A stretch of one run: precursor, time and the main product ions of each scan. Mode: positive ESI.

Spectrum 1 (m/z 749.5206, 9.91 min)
strong (>30%): 749.5191 184.0545
medium (5-30%): 497.3054 493.2745 185.0580
weak (<5%): 498.3081 361.2642 494.2816 746.5969 383.3621 747.5437 747.6078 321.3038 313.2654

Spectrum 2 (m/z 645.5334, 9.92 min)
strong (>30%): 502.4958 520.5049 264.2549 518.4926 500.4799 280.2507 262.2395 339.1839 521.5083 503.4990
medium (5-30%): 643.4863 501.4839 519.4962 265.2577

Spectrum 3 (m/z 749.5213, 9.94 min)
strong (>30%): 749.5198
medium (5-30%): 497.3043 184.0544 493.2751
weak (<5%): 498.3085 313.2627 494.2784 185.0580 239.2210 746.6004 747.6173 321.3068 361.2641 383.3558

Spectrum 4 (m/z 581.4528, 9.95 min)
strong (>30%): 325.2040 581.4526
medium (5-30%): 579.4349 326.2063 327.2181 578.4410 161.1103
weak (<5%): 328.2222 282.2687 579.3616 307.1909 323.1870 107.0607 277.2027

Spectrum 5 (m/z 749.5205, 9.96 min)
strong (>30%): 749.5204
medium (5-30%): 497.3054 493.2741 498.3090
weak (<5%): 184.0544 494.2773 313.2645 239.2217 499.3133 314.2655 475.3243 309.2307 185.0572 127.0154

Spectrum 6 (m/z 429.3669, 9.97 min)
strong (>30%): 165.0702
medium (5-30%): 163.0916 367.1822 427.2037 191.0869 205.1051 166.0730 427.2957 149.0741 177.0719 429.3618 175.0903 219.1209 233.1366

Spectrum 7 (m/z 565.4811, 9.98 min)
strong (>30%): 313.2628
medium (5-30%): 314.2682 309.2291 282.2674 310.3026 161.1119 563.4498 310.2391 109.0748 563.4130 123.0925 547.4708 239.2223 309.1734

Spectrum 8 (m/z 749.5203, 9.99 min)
strong (>30%): 749.5216 184.0539
medium (5-30%): 497.3052 493.2752
weak (<5%): 498.3094 746.5958 383.3571 185.0580 361.2659 747.5225 746.5120 147.0940 321.3008 313.2648

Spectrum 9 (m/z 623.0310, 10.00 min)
strong (>30%): 623.0325 540.0046 477.9846
medium (5-30%): 558.0148 455.9836 475.9887 393.9637 413.9715 262.2393 541.0061 415.9652 331.9442 351.9489 457.9806

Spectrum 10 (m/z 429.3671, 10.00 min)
strong (>30%): 165.0700 367.1816
medium (5-30%): 427.2055 177.0707 205.1026 163.0925 191.0904 429.3655 427.2940 149.0747 166.0757 368.1815 192.0930 179.0876

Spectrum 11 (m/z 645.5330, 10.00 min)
strong (>30%): 520.5062 502.4975 264.2549 518.4886 500.4826 262.2408 521.5118 643.4871 280.2494 503.4964
medium (5-30%): 535.3278 642.4825 501.4848 265.2575

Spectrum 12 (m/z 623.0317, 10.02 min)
strong (>30%): 623.0316 540.0038 477.9839
medium (5-30%): 558.0159 475.9911 393.9622 455.9822 415.9655 413.9691 331.9447 262.2397 541.0104 289.9331 351.9524

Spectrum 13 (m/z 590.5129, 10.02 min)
strong (>30%): 280.2507 257.2117 274.2411 554.4948 289.2044
medium (5-30%): 281.2538 145.0784 315.2211 109.0751 131.0611 283.1923 173.1127 159.0955 275.2270

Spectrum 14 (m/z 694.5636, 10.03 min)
strong (>30%): 315.2216 289.2062 283.1938 691.5154 337.1666 612.4966 692.5333
medium (5-30%): 257.1746 265.1803 316.2231 333.2329 255.2006 241.1811 239.1630

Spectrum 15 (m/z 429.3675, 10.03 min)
strong (>30%): 165.0700 427.2035 367.1805 163.0914 427.2934
medium (5-30%): 205.1058 429.3633 166.0741 177.0727 191.0870 149.0753 175.0915 177.1075 261.1717

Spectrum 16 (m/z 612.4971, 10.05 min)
strong (>30%): 612.4958
weak (<5%): 609.6745 609.4518 609.4170 610.4614 610.4270 359.2230 325.2021 84.9988 180.0421 609.7534 357.2347 332.2484 282.2644

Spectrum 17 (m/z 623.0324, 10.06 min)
strong (>30%): 623.0323 540.0037
medium (5-30%): 477.9856 558.0151 455.9836 393.9640 475.9890 262.2405 413.9727 415.9662 331.9435 541.0087 351.9512 289.9319

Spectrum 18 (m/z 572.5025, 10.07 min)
strong (>30%): 280.2497 274.2399 315.1843 159.0952 569.4056 257.2110 570.4200 554.4859 95.0588 313.1669 555.4987 569.4506 147.0941 313.2004

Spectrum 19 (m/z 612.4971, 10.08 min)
strong (>30%): 612.4990
medium (5-30%): 609.6740 609.4406 359.2160 343.2096 109.0741 356.2131 610.4339
weak (<5%): 610.5473 355.2145 357.1953 610.4874 297.1942 609.7606

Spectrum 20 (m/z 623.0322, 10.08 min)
strong (>30%): 623.0316 540.0042 477.9864
medium (5-30%): 558.0143 475.9897 455.9826 393.9627 262.2390 413.9721 331.9420 415.9673 541.0045 351.9519 289.9318

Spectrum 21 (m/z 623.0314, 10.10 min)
strong (>30%): 623.0323 540.0035 477.9843
medium (5-30%): 558.0137 475.9915 393.9651 455.9832 413.9702 262.2392 415.9674 331.9457 541.0069 351.9503 329.9483

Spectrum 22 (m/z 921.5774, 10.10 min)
strong (>30%): 625.2637 643.2768 626.2673 921.5770
medium (5-30%): 644.2811 642.2678 626.2292 903.5656 627.2223 565.2440 627.2671 904.5667 593.2338 305.9694

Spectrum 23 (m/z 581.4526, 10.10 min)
strong (>30%): 581.4525 325.2038
medium (5-30%): 579.4421 578.4456 327.2194 326.2071 107.0601 267.1972 323.1875
weak (<5%): 119.0611 131.0610 145.0784 173.1119 161.1125

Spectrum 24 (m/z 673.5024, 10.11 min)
strong (>30%): 613.4813 357.2318 614.4840 673.5016
medium (5-30%): 355.2180 358.2325 611.4647 671.4872 671.5492 615.4830 317.2380 612.4733
weak (<5%): 303.2251 670.4746

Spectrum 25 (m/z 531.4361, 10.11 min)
strong (>30%): 531.4344
medium (5-30%): 529.4191 528.4091
weak (<5%): 389.2932 158.9442 274.2029 365.1543 283.2491 122.9547 529.2448 239.0754 195.0796 513.3718 529.3726

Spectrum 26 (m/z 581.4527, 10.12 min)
strong (>30%): 581.4518 325.2039 578.4447 579.4453
medium (5-30%): 326.2089 327.2172 159.0962 295.1752 173.1122
weak (<5%): 107.0603 121.0751 211.1318 145.0789 267.2003

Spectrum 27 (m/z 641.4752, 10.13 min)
strong (>30%): 641.4767 385.2275 357.2328
medium (5-30%): 639.4577 639.4964 500.4801 341.2351 520.5067 518.4921 502.4960 638.5324 386.2333 264.2562 358.2358

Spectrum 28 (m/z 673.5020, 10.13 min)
strong (>30%): 673.4992 613.4814 671.4888 611.4651 357.2316 355.2131 614.4852
medium (5-30%): 670.5220 612.4658 358.2339 356.2203 615.4886 415.2412 289.1656

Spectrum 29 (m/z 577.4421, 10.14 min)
strong (>30%): 577.4418
medium (5-30%): 295.1763 325.2046
weak (<5%): 575.3929 323.1891 296.1794 575.4709 535.3965 574.4979 574.3876 105.0437 97.0368 574.4590 161.1107

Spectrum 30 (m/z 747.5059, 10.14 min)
strong (>30%): 184.0542 747.5031 744.5406
medium (5-30%): 745.5460 251.0775 269.0898 185.0575 687.4797
weak (<5%): 383.3606 233.0662 377.2212 612.5007 252.0832 369.3459

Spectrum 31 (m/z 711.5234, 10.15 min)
strong (>30%): 333.1964
medium (5-30%): 301.1690 334.1996 165.0709 203.0879 283.1586 177.0705 163.0548 273.1720 302.1715 205.1055 379.3113
weak (<5%): 709.5633 315.1839

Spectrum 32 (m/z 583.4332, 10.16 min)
strong (>30%): 583.4340 581.4527 325.2043
medium (5-30%): 327.2200 580.4372 326.2030
weak (<5%): 329.2331 328.2202 145.0797 329.1999 121.0760 95.0578 349.1906 323.1895

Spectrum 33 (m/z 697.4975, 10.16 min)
strong (>30%): 697.4904 637.4818 381.2304 638.4853
medium (5-30%): 382.2352 695.5270 639.4860 694.5478
weak (<5%): 133.0760 309.2078 383.2400 161.1121 145.0789 97.0745

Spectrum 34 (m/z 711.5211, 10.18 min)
strong (>30%): 333.1953 301.1689
medium (5-30%): 334.2001 165.0708 273.1712 203.0885 283.1576 163.0546 151.0545 177.0709 205.1047 576.4926 302.1700
weak (<5%): 711.5123

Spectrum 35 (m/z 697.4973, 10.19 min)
strong (>30%): 637.4817 381.2315 638.4866 382.2346
medium (5-30%): 695.5344 695.4781 694.5141 558.4794 694.5784 639.4821 695.5944 611.4164 161.1141 121.0763

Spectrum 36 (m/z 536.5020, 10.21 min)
strong (>30%): 262.2395
medium (5-30%): 263.2426 280.2520 250.2387
weak (<5%): 281.2532 256.2499 533.4495 518.4905 264.2460 251.2421 500.4809

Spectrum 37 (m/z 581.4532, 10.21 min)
strong (>30%): 581.4520 325.2040
medium (5-30%): 579.4398 327.2202 326.2074 323.1866 262.2400 578.4316
weak (<5%): 107.0589 225.0589 145.0789 109.0756 328.2206 148.0622

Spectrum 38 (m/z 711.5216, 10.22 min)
strong (>30%): 333.1971 301.1692
medium (5-30%): 334.1989 165.0704 203.0886 163.0539 283.1572 273.1731 177.0714 151.0527 191.0890 302.1719
weak (<5%): 709.5323 406.3011

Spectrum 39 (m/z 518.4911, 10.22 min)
strong (>30%): 262.2393
medium (5-30%): 263.2429 280.2506 250.2389
weak (<5%): 256.2501 281.2544 94.0375 119.0604

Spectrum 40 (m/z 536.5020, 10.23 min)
strong (>30%): 262.2395
medium (5-30%): 263.2427 280.2505 250.2385
weak (<5%): 281.2545 256.2488 518.4897 94.0374 264.2465

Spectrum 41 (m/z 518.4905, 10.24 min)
strong (>30%): 262.2395
medium (5-30%): 263.2426 280.2511 250.2392
weak (<5%): 256.2502 94.0368 281.2558 518.4904

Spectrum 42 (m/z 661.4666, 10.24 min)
strong (>30%): 661.4673 658.5023 225.0585 659.5065
medium (5-30%): 549.3358 489.3157 601.4414 546.3785 207.0492 602.4493 226.0643
weak (<5%): 377.1845 550.3411 179.0519

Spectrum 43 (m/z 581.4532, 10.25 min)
strong (>30%): 581.4520 578.4256 579.4334
medium (5-30%): 327.2165 323.1852 325.2041 262.2381 322.1766
weak (<5%): 579.3450 280.2491 282.2632 269.1739 579.6079 327.1828

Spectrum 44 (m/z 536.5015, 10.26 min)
strong (>30%): 262.2393
medium (5-30%): 263.2430 280.2513 250.2389
weak (<5%): 281.2538 94.0372 256.2490 518.4896

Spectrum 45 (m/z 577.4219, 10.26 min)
strong (>30%): 577.4211
medium (5-30%): 321.1723
weak (<5%): 323.1872 322.1750 339.1843 575.4625 575.4170 574.4562 325.2041

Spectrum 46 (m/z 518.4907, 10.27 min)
strong (>30%): 262.2397
medium (5-30%): 263.2430 280.2515 515.3948 250.2403 515.3525
weak (<5%): 107.0597 261.1709 133.0754 516.4224 500.4836 121.0749 280.2120 515.2610

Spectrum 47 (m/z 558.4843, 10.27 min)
strong (>30%): 558.4824
medium (5-30%): 276.2189 147.0946 299.1902 145.0795 283.1929 225.1483 253.1791 555.4456 556.4395 241.1813 281.1760 301.2049 133.0753

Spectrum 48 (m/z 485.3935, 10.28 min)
strong (>30%): 485.3921
medium (5-30%): 237.0988 211.0762 483.2856 328.3417 125.0602

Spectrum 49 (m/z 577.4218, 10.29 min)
strong (>30%): 577.4218
medium (5-30%): 321.1724
weak (<5%): 339.1823 322.1771 323.1871 340.1874 196.0749 575.4626

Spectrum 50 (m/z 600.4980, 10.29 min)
strong (>30%): 299.1877 281.1788 597.4459 253.1811 598.4743 145.0794 243.1252 283.1955 217.1037 147.0948
medium (5-30%): 171.0959 343.2147 177.0728 300.1920

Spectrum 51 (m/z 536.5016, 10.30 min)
strong (>30%): 262.2402
medium (5-30%): 263.2432 280.2506 282.2675 250.2369 94.0375
weak (<5%): 533.4471 133.0769 95.0575 281.2530 256.2496 264.2440 533.3729 109.0751

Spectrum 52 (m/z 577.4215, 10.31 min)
strong (>30%): 577.4218
medium (5-30%): 321.1713 323.1897 196.0767 575.4620 575.4179 322.1789
weak (<5%): 339.1862 325.2017 574.4509 574.5156 317.1973 324.1904 319.2162

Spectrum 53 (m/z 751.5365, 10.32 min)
strong (>30%): 751.5361
medium (5-30%): 497.3055 495.2927
weak (<5%): 498.3108 749.5565 383.3558 184.0527 496.2972 313.2643 748.5419 361.2622 362.2688 644.4155 581.4498

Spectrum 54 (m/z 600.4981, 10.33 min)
strong (>30%): 597.4517 598.4556 343.2122 597.2993
medium (5-30%): 341.1979 283.1926 345.1675 342.1949 579.4405 177.0690 161.1084 179.1252 537.4197 349.2607

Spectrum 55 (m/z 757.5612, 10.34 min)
strong (>30%): 757.5604
medium (5-30%): 471.3255 755.5879 469.3069
weak (<5%): 184.0555 147.9932 129.9783 754.5529 97.0742 383.3568 147.0934 409.3783 651.5483 109.0742

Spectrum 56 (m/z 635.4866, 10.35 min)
strong (>30%): 635.4872
medium (5-30%): 632.4836 353.2183 633.5016 633.4565
weak (<5%): 350.2413 393.2952 591.4620 586.4784 117.0466 147.0573 580.4456 119.0596 577.4644

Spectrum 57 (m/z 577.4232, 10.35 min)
strong (>30%): 577.4221 575.4545
medium (5-30%): 321.1712 325.2054 463.2997 323.1869 574.4485 351.1716
weak (<5%): 333.1606 319.2140 464.3001 339.1826 322.1736 324.3565

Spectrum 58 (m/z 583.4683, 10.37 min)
strong (>30%): 583.4678 329.2354 581.4538
medium (5-30%): 325.2043 327.2179 330.2374 580.6384 580.4349 326.2061 581.2829
weak (<5%): 282.2654 328.2239 295.2002 581.6415

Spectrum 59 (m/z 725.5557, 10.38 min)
strong (>30%): 725.5557
medium (5-30%): 469.3108 470.3128
weak (<5%): 347.2097 685.4434 420.2525 593.5095 471.3146 723.5465 723.4692 321.3110 337.2588 361.2652 686.4374

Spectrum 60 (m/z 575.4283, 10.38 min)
strong (>30%): 575.4278
medium (5-30%): 463.2979 573.4490 351.1693 317.2003 321.1743
weak (<5%): 572.5049 464.3065 321.2308 323.1876 320.2458 191.0088 95.0578 572.4374

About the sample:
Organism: Sarcophyton trocheliophorum
Mass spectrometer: maXis
Preparation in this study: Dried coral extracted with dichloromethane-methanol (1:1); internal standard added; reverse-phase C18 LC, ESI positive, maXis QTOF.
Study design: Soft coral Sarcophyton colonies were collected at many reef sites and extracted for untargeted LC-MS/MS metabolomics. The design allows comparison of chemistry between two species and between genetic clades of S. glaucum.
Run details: extract: dichloromethane-methanol (1:1); latitude and longitude as deposited: 7.08 N, 134.26 E; method: C18 reverse phase, ESI positive, maXis; material: soft coral tissue, dried
Project: Sarcophyton coral samples from Palau
